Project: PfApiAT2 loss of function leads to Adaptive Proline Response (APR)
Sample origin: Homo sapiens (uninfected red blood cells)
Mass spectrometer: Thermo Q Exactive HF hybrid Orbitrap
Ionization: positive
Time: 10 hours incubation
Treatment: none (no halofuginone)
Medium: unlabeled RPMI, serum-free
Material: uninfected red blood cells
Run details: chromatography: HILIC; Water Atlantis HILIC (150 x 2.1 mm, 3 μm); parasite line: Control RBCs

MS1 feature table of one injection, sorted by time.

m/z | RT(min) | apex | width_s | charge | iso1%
601.518 | 5.58 | 2.3e5 | 2 | 1 | 48
108.081 | 5.59 | 1.0e6 | 3 | - | -
364.287 | 5.59 | 4.0e5 | 3 | 1 | 27
362.341 | 5.59 | 2.7e5 | 4 | - | -
79.612 | 5.59 | 2.2e5 | 1 | - | -
113.964 | 5.59 | 4.3e5 | 1 | - | -
79.836 | 5.60 | 8.2e5 | 2 | - | -
98.512 | 5.60 | 7.8e5 | 1 | - | -
732.552 | 5.60 | 2.7e5 | 3 | 1 | 51
79.835 | 5.60 | 2.3e5 | 2 | - | -
214.100 | 5.60 | 2.4e5 | 3 | - | -
79.836 | 5.61 | 8.2e5 | 2 | - | -
138.055 | 5.61 | 6.5e5 | 3 | - | -
577.519 | 5.61 | 6.1e5 | 3 | 1 | 45
159.969 | 5.62 | 1.5e6 | 2 | - | -
98.512 | 5.62 | 1.3e6 | 1 | - | -
344.227 | 5.62 | 1.2e6 | 7 | - | -
113.964 | 5.62 | 7.8e5 | 1 | - | -
172.956 | 5.62 | 6.7e5 | 2 | - | -
110.020 | 5.62 | 5.6e5 | 2 | - | -
131.930 | 5.62 | 4.9e5 | 2 | - | -
575.503 | 5.62 | 3.4e5 | 4 | 1 | 48
79.948 | 5.62 | 3.1e5 | 3 | - | -
180.990 | 5.62 | 2.8e5 | 2 | - | -
174.953 | 5.62 | 2.7e5 | 2 | - | -
224.011 | 5.62 | 2.6e5 | 3 | - | -
79.724 | 5.62 | 2.2e5 | 3 | - | -
154.990 | 5.62 | 2.1e5 | 2 | - | -
360.362 | 5.62 | 9.0e5 | 5 | 1 | 26
714.505 | 5.62 | 8.3e5 | 3 | 1 | 49
79.612 | 5.62 | 5.5e5 | 3 | - | -
138.995 | 5.62 | 2.5e5 | 3 | - | -
139.963 | 5.62 | 2.2e5 | 3 | - | -
242.284 | 5.63 | 1.2e6 | 5 | 1 | 19
704.557 | 5.63 | 5.3e5 | 3 | - | -
327.201 | 5.63 | 3.6e5 | 6 | - | -
136.062 | 5.63 | 1.9e6 | 5 | 1 | 6
83.576 | 5.64 | 4.8e5 | 5 | - | -
690.505 | 5.64 | 5.9e5 | 3 | 1 | 47
205.068 | 5.64 | 2.4e5 | 13 | - | -
369.083 | 5.64 | 2.3e5 | 9 | - | -
705.560 | 5.64 | 2.3e5 | 3 | - | -
108.081 | 5.65 | 9.7e5 | 5 | - | -
118.065 | 5.65 | 8.8e5 | 6 | - | -
692.521 | 5.65 | 5.7e5 | 3 | 1 | 44
688.489 | 5.65 | 2.1e5 | 3 | 1 | 53
619.184 | 5.65 | 2.7e5 | 10 | - | -
187.218 | 5.66 | 2.3e5 | 1 | - | -
124.087 | 5.66 | 2.0e6 | 8 | - | -
214.085 | 5.67 | 7.9e5 | 4 | - | -
338.341 | 5.67 | 3.1e5 | 4 | - | -
256.299 | 5.67 | 2.7e5 | 6 | - | -
721.229 | 5.67 | 1.3e6 | 8 | 1 | 49
627.533 | 5.67 | 5.5e5 | 5 | 1 | 39
90.281 | 5.67 | 3.6e5 | 5 | - | -
632.170 | 5.67 | 2.8e5 | 7 | - | -
675.223 | 5.68 | 4.5e5 | 6 | 1 | 44
678.175 | 5.68 | 3.0e5 | 7 | - | -
114.092 | 5.69 | 3.5e5 | 43 | - | -
362.341 | 5.70 | 4.0e5 | 4 | 1 | 32
349.292 | 5.70 | 2.8e5 | 6 | - | -
270.315 | 5.71 | 7.9e5 | 6 | 1 | 18
330.300 | 5.71 | 6.2e5 | 6 | - | -
784.510 | 5.71 | 2.8e5 | 5 | 1 | 52
307.216 | 5.71 | 2.4e5 | 3 | - | -
276.268 | 5.71 | 2.3e5 | 6 | - | -
789.545 | 5.71 | 1.0e6 | 5 | 1 | 65
187.219 | 5.71 | 7.6e5 | 3 | - | -
317.324 | 5.71 | 5.0e5 | 13 | - | -
146.081 | 5.71 | 3.3e5 | 11 | - | -
786.525 | 5.72 | 4.2e5 | 4 | 1 | 43
216.096 | 5.72 | 2.5e5 | 19 | - | -
104.107 | 5.72 | 2.5e5 | 3 | - | -
788.542 | 5.73 | 2.2e6 | 5 | - | -
126.055 | 5.73 | 4.9e5 | 11 | - | -
348.325 | 5.73 | 2.2e5 | 3 | - | -
216.093 | 5.73 | 2.1e5 | 2 | - | -
186.213 | 5.73 | 1.9e6 | 5 | - | -
186.209 | 5.73 | 7.3e5 | 5 | - | -
315.185 | 5.73 | 2.3e5 | 5 | - | -
186.207 | 5.74 | 4.2e5 | 3 | - | -
108.081 | 5.74 | 1.2e6 | 22 | - | -
337.320 | 5.74 | 5.1e5 | 4 | - | -
199.188 | 5.74 | 4.0e5 | 117 | - | -
771.210 | 5.74 | 2.5e5 | 3 | - | -
239.248 | 5.75 | 1.0e6 | 4 | - | -
262.253 | 5.75 | 5.7e5 | 6 | - | -
697.210 | 5.75 | 1.5e6 | 1 | 1 | 35
711.200 | 5.75 | 1.4e6 | 4 | 1 | 38
83.576 | 5.75 | 5.8e5 | 5 | - | -
762.525 | 5.75 | 2.5e5 | 5 | 1 | 57
220.119 | 5.75 | 2.1e5 | 3 | - | -
651.145 | 5.76 | 4.1e5 | 2 | - | -
220.206 | 5.76 | 2.2e5 | 4 | - | -
674.133 | 5.76 | 2.1e5 | 7 | - | -
214.085 | 5.77 | 7.1e5 | 3 | - | -
187.221 | 5.77 | 4.8e5 | 3 | - | -
83.060 | 5.77 | 3.5e5 | 12 | - | -
128.143 | 5.78 | 2.1e5 | 3 | - | -
615.179 | 5.79 | 2.0e6 | 4 | - | -
348.289 | 5.79 | 1.3e6 | 10 | - | -
187.219 | 5.79 | 1.0e6 | 5 | 1 | 21
244.079 | 5.79 | 9.5e5 | 11 | - | -
621.415 | 5.79 | 8.8e5 | 3 | 1 | 32
244.263 | 5.79 | 8.2e5 | 10 | - | -
286.310 | 5.79 | 5.7e5 | 4 | - | -
698.213 | 5.79 | 5.1e5 | 1 | - | -
300.289 | 5.79 | 4.9e5 | 5 | - | -
86.096 | 5.79 | 4.3e5 | 6 | - | -
217.107 | 5.79 | 3.6e5 | 16 | - | -
247.216 | 5.79 | 3.0e5 | 4 | - | -
186.512 | 5.79 | 2.7e5 | 8 | - | -
185.934 | 5.79 | 2.7e5 | 8 | - | -
213.232 | 5.79 | 2.2e5 | 4 | - | -
351.308 | 5.79 | 2.1e5 | 5 | - | -
107.070 | 5.79 | 4.0e5 | 38 | - | -
118.065 | 5.80 | 1.0e6 | 23 | 1 | 14
350.305 | 5.80 | 6.3e5 | 11 | - | -
223.988 | 5.80 | 3.1e5 | 17 | - | -
334.337 | 5.80 | 2.7e5 | 2 | - | -
172.956 | 5.81 | 3.5e5 | 5 | - | -
359.371 | 5.82 | 7.8e5 | 4 | - | -
75.100 | 5.82 | 2.5e5 | 5 | - | -
341.396 | 5.82 | 2.2e5 | 4 | - | -
214.079 | 5.83 | 3.7e5 | 135 | - | -
340.393 | 5.83 | 7.2e5 | 4 | - | -
214.100 | 5.83 | 3.4e5 | 11 | - | -
98.512 | 5.83 | 2.5e5 | 5 | - | -
144.982 | 5.84 | 1.5e6 | 2 | - | -
83.060 | 5.84 | 3.5e5 | 5 | - | -
131.930 | 5.84 | 2.3e5 | 5 | - | -
326.378 | 5.84 | 7.6e5 | 3 | 1 | 27
159.969 | 5.84 | 4.2e5 | 2 | - | -
104.107 | 5.84 | 3.1e5 | 2 | - | -
284.347 | 5.85 | 3.6e5 | 4 | - | -
423.288 | 5.85 | 2.5e5 | 2 | - | -
286.337 | 5.87 | 1.2e6 | 12 | 1 | 6
102.128 | 5.87 | 6.5e5 | 17 | - | -
697.209 | 5.87 | 7.0e5 | 1 | 1 | 41
242.284 | 5.87 | 5.9e5 | 4 | 1 | 18
146.165 | 5.87 | 3.6e5 | 1 | - | -
146.980 | 5.87 | 1.8e6 | 2 | - | -
330.336 | 5.88 | 3.5e5 | 4 | - | -
312.362 | 5.88 | 6.1e5 | 5 | - | -
172.956 | 5.88 | 3.3e5 | 8 | - | -
98.512 | 5.88 | 2.1e5 | 1 | - | -
200.237 | 5.89 | 9.2e5 | 5 | 1 | 16
236.237 | 5.89 | 7.3e5 | 4 | - | -
284.314 | 5.89 | 4.0e5 | 13 | - | -
430.388 | 5.89 | 2.6e5 | 6 | - | -
388.253 | 5.90 | 1.3e6 | 6 | 1 | 19
230.193 | 5.90 | 3.4e5 | 4 | - | -
402.393 | 5.90 | 2.6e5 | 3 | - | -
298.346 | 5.90 | 4.0e5 | 5 | - | -
104.107 | 5.91 | 5.3e5 | 1 | - | -
393.209 | 5.92 | 7.5e5 | 4 | - | -
86.096 | 5.92 | 5.4e5 | 4 | - | -
105.954 | 5.92 | 4.3e5 | 8 | - | -
186.512 | 5.92 | 2.5e5 | 7 | - | -
290.296 | 5.92 | 2.5e5 | 2 | - | -
141.958 | 5.92 | 1.1e6 | 5 | - | -
182.985 | 5.92 | 1.1e6 | 3 | - | -
212.118 | 5.92 | 6.9e5 | 5 | - | -
159.969 | 5.92 | 4.8e5 | 3 | - | -
410.412 | 5.92 | 2.8e5 | 4 | - | -
185.934 | 5.92 | 2.7e5 | 7 | - | -
131.930 | 5.92 | 2.7e5 | 4 | - | -
184.986 | 5.92 | 2.6e5 | 3 | - | -
128.143 | 5.92 | 2.2e5 | 3 | - | -
184.206 | 5.93 | 2.2e5 | 3 | - | -
87.055 | 5.94 | 4.4e5 | 15 | - | -
187.234 | 5.94 | 2.3e5 | 7 | - | -
103.956 | 5.94 | 1.0e6 | 4 | - | -
187.219 | 5.94 | 9.6e5 | 6 | 1 | 17
233.915 | 5.94 | 2.1e5 | 5 | - | -
186.213 | 5.95 | 2.2e6 | 5 | 1 | 8
230.248 | 5.95 | 1.5e6 | 5 | 1 | 18
186.233 | 5.95 | 8.4e5 | 7 | - | -
113.964 | 5.95 | 2.1e5 | 3 | - | -
222.221 | 5.96 | 1.2e6 | 4 | 1 | 23
121.966 | 5.96 | 1.2e6 | 6 | - | -
103.956 | 5.96 | 1.1e6 | 3 | - | -
123.964 | 5.96 | 6.2e5 | 5 | - | -
216.259 | 5.96 | 3.5e5 | 5 | - | -
368.352 | 5.96 | 2.7e5 | 3 | 1 | 37
181.026 | 5.96 | 2.4e5 | 5 | - | -
353.935 | 5.97 | 4.3e5 | 6 | - | -
355.934 | 5.97 | 2.4e5 | 3 | - | -
558.318 | 5.97 | 7.7e5 | 3 | 1 | 35
412.984 | 5.97 | 3.6e5 | 7 | - | -
214.100 | 5.97 | 3.2e5 | 3 | - | -
146.165 | 5.98 | 2.5e5 | 1 | - | -
217.154 | 5.99 | 5.9e5 | 4 | - | -
621.416 | 5.99 | 5.5e5 | 8 | 1 | 36
556.303 | 5.99 | 4.1e5 | 3 | 1 | 24
402.357 | 5.99 | 2.6e5 | 5 | - | -
118.086 | 5.99 | 2.6e5 | 9 | - | -
278.247 | 5.99 | 2.2e5 | 6 | - | -
334.289 | 5.99 | 2.1e5 | 6 | - | -
367.237 | 5.99 | 4.4e5 | 4 | 1 | 29
554.287 | 5.99 | 3.4e5 | 2 | 1 | 35
130.164 | 5.99 | 2.6e5 | 7 | - | -
615.454 | 5.99 | 2.5e5 | 2 | 2 | 86
186.214 | 6.00 | 1.3e6 | 9 | - | -
531.291 | 6.00 | 4.4e5 | 3 | - | -
87.055 | 6.01 | 3.6e5 | 23 | - | -
257.303 | 6.01 | 2.8e5 | 3 | - | -
530.288 | 6.01 | 1.5e6 | 3 | - | -
256.299 | 6.02 | 1.3e6 | 4 | - | -
218.211 | 6.02 | 3.2e5 | 11 | - | -
146.165 | 6.02 | 2.8e5 | 2 | - | -
259.282 | 6.02 | 9.7e5 | 13 | - | -
200.201 | 6.02 | 5.7e5 | 13 | 1 | 16
274.274 | 6.02 | 4.0e5 | 6 | 1 | 20
208.206 | 6.02 | 2.6e5 | 5 | - | -
182.190 | 6.03 | 1.4e6 | 5 | - | -
298.310 | 6.03 | 8.8e5 | 20 | 1 | 27
187.219 | 6.03 | 6.0e5 | 6 | 1 | 16
89.060 | 6.03 | 2.6e5 | 54 | - | -
508.303 | 6.03 | 4.2e5 | 2 | 1 | 28
231.143 | 6.03 | 2.8e5 | 9 | - | -
353.222 | 6.05 | 3.8e5 | 4 | - | -
204.087 | 6.06 | 2.4e5 | 5 | - | -
230.140 | 6.07 | 2.1e6 | 26 | - | -
131.156 | 6.07 | 5.7e5 | 6 | 1 | 13
149.023 | 6.07 | 3.1e5 | 43 | - | -
509.291 | 6.07 | 2.9e5 | 4 | - | -
144.982 | 6.07 | 2.4e6 | 1 | - | -
565.353 | 6.08 | 2.8e5 | 6 | - | -
203.139 | 6.08 | 8.1e5 | 5 | - | -
214.099 | 6.08 | 3.1e5 | 16 | - | -
157.170 | 6.09 | 4.2e5 | 5 | - | -
295.287 | 6.09 | 3.3e5 | 1 | - | -
214.099 | 6.09 | 3.2e5 | 7 | - | -
118.065 | 6.10 | 9.1e5 | 4 | - | -
187.219 | 6.10 | 4.0e5 | 2 | - | -
130.167 | 6.10 | 2.3e5 | 6 | - | -
101.071 | 6.12 | 8.6e5 | 20 | - | -
235.913 | 6.12 | 3.0e5 | 4 | - | -
121.966 | 6.13 | 1.1e6 | 2 | - | -
353.936 | 6.13 | 5.0e5 | 4 | - | -
181.026 | 6.13 | 2.4e5 | 5 | - | -
103.956 | 6.13 | 1.0e6 | 2 | - | -
102.128 | 6.13 | 9.7e5 | 13 | - | -
233.915 | 6.13 | 3.6e5 | 3 | - | -
126.022 | 6.14 | 1.1e6 | 1 | - | -
187.221 | 6.14 | 3.7e5 | 2 | - | -
355.934 | 6.14 | 2.1e5 | 4 | - | -
121.966 | 6.14 | 1.1e6 | 3 | - | -
123.964 | 6.14 | 5.6e5 | 5 | - | -
277.089 | 6.14 | 5.4e5 | 7 | 1 | 15
105.954 | 6.14 | 5.5e5 | 6 | - | -
103.956 | 6.15 | 1.2e6 | 1 | - | -
75.100 | 6.15 | 3.2e5 | 12 | - | -
272.258 | 6.15 | 3.4e5 | 12 | - | -
186.214 | 6.16 | 9.4e5 | 9 | - | -
412.984 | 6.16 | 3.4e5 | 6 | - | -
187.219 | 6.16 | 3.7e5 | 2 | - | -
163.133 | 6.17 | 1.8e6 | 107 | - | -
101.071 | 6.17 | 1.0e6 | 3 | - | -
187.144 | 6.17 | 4.8e5 | 5 | 1 | 11
437.235 | 6.17 | 4.0e5 | 5 | 1 | 23
214.100 | 6.18 | 3.5e5 | 24 | - | -
432.280 | 6.19 | 1.1e6 | 5 | 1 | 21
159.969 | 6.19 | 3.2e5 | 2 | - | -
172.956 | 6.19 | 2.3e5 | 2 | - | -
83.060 | 6.19 | 7.1e5 | 7 | - | -
369.383 | 6.20 | 2.2e6 | 3 | 1 | 25
104.107 | 6.20 | 2.1e6 | 1 | - | -
147.076 | 6.20 | 1.5e6 | 11 | - | -
186.213 | 6.20 | 9.3e5 | 6 | - | -
184.073 | 6.20 | 7.7e5 | 2 | - | -
118.086 | 6.20 | 3.3e5 | 26 | - | -
409.409 | 6.20 | 3.1e5 | 4 | 1 | 29
651.145 | 6.20 | 2.1e5 | 4 | 1 | 47
148.004 | 6.21 | 6.2e5 | 6 | - | -
530.324 | 6.21 | 5.3e5 | 3 | 1 | 30
127.073 | 6.21 | 5.1e5 | 4 | - | -
187.219 | 6.21 | 3.6e5 | 9 | - | -
466.329 | 6.21 | 2.5e5 | 3 | 1 | 25
118.065 | 6.22 | 9.4e5 | 6 | - | -
128.018 | 6.22 | 3.5e5 | 6 | - | -
102.128 | 6.23 | 1.4e6 | 1 | - | -
101.071 | 6.23 | 1.1e6 | 2 | - | -
169.986 | 6.23 | 8.2e5 | 6 | - | -
526.293 | 6.23 | 2.6e5 | 3 | 1 | 30
528.308 | 6.23 | 2.6e5 | 3 | 1 | 37
83.060 | 6.23 | 7.7e5 | 2 | - | -
114.092 | 6.25 | 3.5e5 | 28 | - | -
502.293 | 6.25 | 1.3e6 | 3 | 1 | 32
228.232 | 6.25 | 2.4e5 | 6 | - | -
83.060 | 6.26 | 9.4e5 | 1 | - | -
104.107 | 6.26 | 3.1e5 | 1 | - | -
282.206 | 6.26 | 2.3e5 | 5 | - | -
150.128 | 6.26 | 3.5e5 | 4 | 1 | 14
126.022 | 6.27 | 1.4e6 | 1 | - | -
103.956 | 6.27 | 3.1e5 | 10 | - | -
341.352 | 6.27 | 2.1e5 | 4 | 1 | 34
271.274 | 6.28 | 2.4e5 | 3 | - | -
143.154 | 6.28 | 2.1e5 | 15 | - | -
144.138 | 6.28 | 3.3e5 | 20 | 1 | 14
118.065 | 6.29 | 1.0e6 | 3 | - | -
146.154 | 6.29 | 7.4e5 | 9 | - | -
102.128 | 6.29 | 1.7e6 | 4 | - | -
186.214 | 6.29 | 7.2e5 | 8 | - | -
182.985 | 6.29 | 5.2e5 | 2 | - | -
300.326 | 6.29 | 4.2e5 | 19 | - | -
197.173 | 6.29 | 2.5e5 | 52 | - | -
101.071 | 6.30 | 1.1e6 | 1 | - | -
118.065 | 6.31 | 9.3e5 | 2 | - | -
140.143 | 6.31 | 9.5e5 | 5 | - | -
186.214 | 6.31 | 7.5e5 | 8 | - | -
482.324 | 6.32 | 1.1e6 | 3 | 1 | 29
146.154 | 6.32 | 6.8e5 | 2 | - | -
80.948 | 6.32 | 2.2e5 | 10 | - | -
540.499 | 6.34 | 2.2e5 | 3 | 1 | 37
194.154 | 6.35 | 2.4e5 | 30 | - | -
480.308 | 6.35 | 3.8e5 | 3 | 1 | 35
101.071 | 6.36 | 1.1e6 | 5 | - | -
190.159 | 6.36 | 2.4e5 | 4 | - | -
242.074 | 6.36 | 9.2e5 | 4 | - | -
230.248 | 6.36 | 2.8e5 | 5 | - | -
83.060 | 6.38 | 1.4e6 | 1 | - | -
108.081 | 6.38 | 1.1e6 | 3 | - | -
144.982 | 6.40 | 2.2e6 | 4 | - | -
165.113 | 6.40 | 1.3e6 | 21 | 1 | 11
101.071 | 6.40 | 1.3e6 | 1 | - | -
186.213 | 6.40 | 7.3e5 | 14 | 1 | 7
454.292 | 6.40 | 5.8e5 | 3 | 1 | 33
369.084 | 6.40 | 5.2e5 | 17 | - | -
201.138 | 6.40 | 4.6e5 | 3 | 1 | 18
252.195 | 6.40 | 3.5e5 | 4 | 1 | 19
187.219 | 6.40 | 3.4e5 | 4 | - | -
156.175 | 6.40 | 3.3e5 | 3 | - | -
247.166 | 6.40 | 2.9e5 | 32 | - | -
142.122 | 6.40 | 2.7e5 | 20 | - | -
111.092 | 6.40 | 2.3e5 | 21 | - | -
102.128 | 6.40 | 2.1e6 | 9 | - | -
108.081 | 6.40 | 1.0e6 | 2 | - | -
310.036 | 6.40 | 2.5e5 | 22 | - | -
101.071 | 6.42 | 1.5e6 | 3 | - | -
277.154 | 6.43 | 3.2e5 | 5 | 1 | 27
282.206 | 6.43 | 2.9e5 | 5 | 1 | 26
512.467 | 6.43 | 2.6e5 | 3 | 1 | 37
118.065 | 6.43 | 9.3e5 | 13 | - | -
476.306 | 6.44 | 7.2e5 | 5 | 1 | 24
186.215 | 6.44 | 5.5e5 | 15 | - | -
187.219 | 6.44 | 3.3e5 | 4 | - | -
481.262 | 6.44 | 2.5e5 | 4 | - | -
146.165 | 6.45 | 5.0e5 | 13 | 1 | 10
141.958 | 6.45 | 6.1e5 | 4 | - | -
248.201 | 6.45 | 4.4e5 | 4 | 1 | 23
104.107 | 6.45 | 3.0e5 | 2 | - | -
159.969 | 6.45 | 2.7e5 | 4 | - | -
80.948 | 6.45 | 2.4e5 | 7 | - | -
170.081 | 6.46 | 2.8e5 | 11 | - | -
107.070 | 6.46 | 3.4e5 | 75 | - | -
285.290 | 6.46 | 2.8e5 | 4 | 1 | 30
385.378 | 6.47 | 9.0e5 | 3 | 1 | 28
182.985 | 6.47 | 7.7e5 | 6 | 1 | 4
101.071 | 6.47 | 2.1e6 | 4 | - | -
181.026 | 6.48 | 1.0e6 | 9 | - | -
183.024 | 6.48 | 4.7e5 | 11 | - | -
116.107 | 6.48 | 3.2e5 | 17 | - | -
146.154 | 6.48 | 8.2e5 | 10 | - | -
242.248 | 6.49 | 4.6e5 | 7 | - | -
187.219 | 6.49 | 2.8e5 | 7 | - | -
83.060 | 6.49 | 1.7e6 | 10 | - | -
158.154 | 6.49 | 5.0e5 | 3 | 1 | 12
125.107 | 6.49 | 2.3e5 | 5 | - | -
101.071 | 6.49 | 2.2e6 | 3 | - | -
114.066 | 6.50 | 8.1e5 | 1 | - | -
108.081 | 6.51 | 7.6e5 | 11 | - | -
100.112 | 6.51 | 3.5e5 | 3 | - | -
171.149 | 6.52 | 1.0e6 | 6 | 1 | 9
156.138 | 6.52 | 5.9e5 | 5 | 1 | 9
158.154 | 6.52 | 5.7e5 | 3 | - | -
87.055 | 6.53 | 3.4e5 | 12 | - | -
144.982 | 6.54 | 1.4e6 | 3 | - | -
186.218 | 6.55 | 1.1e6 | 2 | - | -
780.632 | 6.55 | 2.5e5 | 4 | 1 | 49
792.588 | 6.55 | 1.5e6 | 6 | 1 | 50
118.065 | 6.56 | 8.5e5 | 2 | - | -
90.177 | 6.56 | 3.5e5 | 1 | - | -
790.573 | 6.57 | 7.1e5 | 3 | 1 | 54
476.373 | 6.57 | 6.2e5 | 3 | 1 | 27
780.588 | 6.57 | 5.0e5 | 3 | 1 | 55
114.061 | 6.57 | 2.4e5 | 5 | - | -
357.347 | 6.57 | 2.2e5 | 3 | 1 | 21
456.404 | 6.57 | 5.6e5 | 3 | 1 | 34
90.177 | 6.58 | 9.7e5 | 1 | - | -
90.175 | 6.58 | 4.0e5 | 3 | - | -
214.100 | 6.58 | 2.6e5 | 2 | - | -
754.617 | 6.58 | 2.1e5 | 3 | 1 | 51
173.114 | 6.58 | 1.9e6 | 5 | 1 | 8
147.076 | 6.58 | 1.5e6 | 7 | - | -
85.174 | 6.58 | 4.5e5 | 3 | - | -
90.066 | 6.59 | 2.0e6 | 3 | - | -
90.064 | 6.59 | 9.2e5 | 3 | - | -
289.046 | 6.59 | 7.2e5 | 4 | - | -
